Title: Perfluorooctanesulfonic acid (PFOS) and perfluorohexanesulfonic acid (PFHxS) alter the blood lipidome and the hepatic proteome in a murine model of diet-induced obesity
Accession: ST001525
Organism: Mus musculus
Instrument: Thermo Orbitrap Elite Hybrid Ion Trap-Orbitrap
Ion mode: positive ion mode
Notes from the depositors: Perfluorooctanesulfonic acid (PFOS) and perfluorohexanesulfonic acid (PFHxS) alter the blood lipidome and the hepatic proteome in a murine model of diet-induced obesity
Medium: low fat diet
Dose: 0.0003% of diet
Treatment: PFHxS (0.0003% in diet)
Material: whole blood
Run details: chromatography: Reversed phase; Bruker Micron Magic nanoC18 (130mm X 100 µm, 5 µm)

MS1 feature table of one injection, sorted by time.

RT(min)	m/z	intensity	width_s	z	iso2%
51.64	368.425	2.1e3	41	-	-
51.64	457.083	1.5e3	50	-	-
51.71	468.308	9.1e3	50	1	-
51.71	604.537	7.1e3	124	-	-
51.71	367.321	4.4e3	53	-	-
51.71	450.298	3.8e3	29	-	-
51.71	830.550	3.1e3	47	-	-
51.71	512.334	2.7e3	27	-	-
51.71	803.157	2.4e3	16	-	-
51.71	653.549	2.0e3	99	-	-
51.71	377.176	2.0e3	28	-	-
51.71	836.539	1.9e3	51	-	-
51.71	368.234	1.6e3	28	-	-
51.71	523.471	1.6e3	29	-	-
51.71	785.511	1.5e3	50	-	-
51.71	414.270	1.5e3	42	-	-
51.71	381.315	1.5e3	16	-	-
51.83	372.166	1.4e3	16	-	-
51.83	439.202	1.3e3	29	-	-
51.95	419.995	1.6e3	56	-	-
51.97	377.091	7.2e3	73	-	-
51.97	545.341	1.9e3	46	-	-
51.97	386.399	1.6e3	50	-	-
51.97	647.501	1.3e3	46	-	-
52.03	430.913	2.7e3	21	-	-
52.03	526.328	2.5e3	32	-	-
52.06	441.321	1.4e3	17	-	-
52.06	506.087	1.1e3	19	-	-
52.18	857.513	1.3e3	35	-	-
52.18	359.239	1.2e3	51	-	-
52.18	919.541	1.1e3	16	-	-
52.24	625.517	2.2e3	99	-	-
52.24	361.273	1.9e3	68	-	-
52.26	631.564	3.6e3	107	1	-
52.26	576.505	3.6e3	99	-	-
52.26	630.552	2.7e3	91	-	-
52.26	810.524	2.5e3	111	-	-
52.26	439.341	2.0e3	77	-	-
52.26	705.590	1.9e3	78	-	-
52.26	723.491	1.4e3	23	-	-
52.26	812.506	1.0e3	21	-	-
52.32	603.534	1.5e4	179	-	-
52.32	482.324	8.6e3	82	1	-
52.32	608.355	4.2e3	103	-	-
52.32	546.487	2.5e3	107	-	-
52.32	628.537	1.9e3	78	-	-
52.32	840.573	1.3e3	43	-	-
52.35	363.196	2.3e3	75	-	-
52.35	591.533	2.3e3	94	-	-
52.35	427.390	1.6e3	23	-	-
52.35	467.337	1.6e3	27	-	-
52.35	874.199	1.3e3	40	-	-
52.35	700.545	1.3e3	54	-	-
52.42	471.131	1.7e4	26	1	-
52.42	449.149	1.2e4	22	1	-
52.42	549.487	4.1e3	90	1	-
52.42	601.088	2.2e3	60	-	-
52.42	400.271	2.0e3	69	-	-
52.42	801.179	1.3e3	38	-	-
52.42	1116.285	1.3e3	24	-	-
52.42	654.552	1.0e3	19	-	-
52.50	399.080	4.8e3	57	-	-
52.50	504.306	4.4e3	62	-	-
52.50	607.555	4.3e3	98	-	-
52.56	433.153	2.1e4	35	1	-
52.56	495.129	1.1e4	40	1	-
52.56	575.502	8.6e3	94	-	-
52.56	464.313	7.6e3	56	1	-
52.56	387.193	6.0e3	30	-	-
52.56	629.549	4.9e3	103	-	-
52.56	601.518	3.6e3	83	-	-
52.56	465.250	2.4e3	37	-	-
52.56	560.871	1.4e3	64	-	-
52.56	481.263	1.4e3	35	-	-
52.56	443.929	1.3e3	21	-	-
52.56	490.329	1.2e3	26	-	-
52.63	504.344	1.8e4	48	1	-
52.63	506.360	1.2e4	45	1	-
52.63	516.305	6.3e3	40	1	-
52.63	418.880	6.0e3	35	-	-
52.63	507.121	5.8e3	48	1	-
52.63	436.890	4.4e3	39	-	-
52.63	392.157	4.2e3	39	-	-
52.63	357.146	4.2e3	65	-	-
52.63	424.897	3.5e3	53	-	-
52.63	569.540	2.4e3	66	-	-
52.63	406.172	2.1e3	44	-	-
52.63	351.130	1.9e3	32	-	-
52.63	410.167	1.9e3	21	-	-
52.63	646.263	1.8e3	21	-	-
52.63	371.264	1.6e3	23	-	-
52.63	365.145	1.5e3	32	-	-
52.63	799.603	1.4e3	43	-	-
52.63	797.550	1.4e3	76	-	-
52.63	603.104	1.3e3	29	-	-
52.63	618.155	1.2e3	34	-	-
52.69	636.422	2.5e3	114	-	-
52.69	508.339	2.5e3	69	-	-
52.69	400.079	2.4e3	54	-	-
52.69	369.140	1.8e3	21	-	-
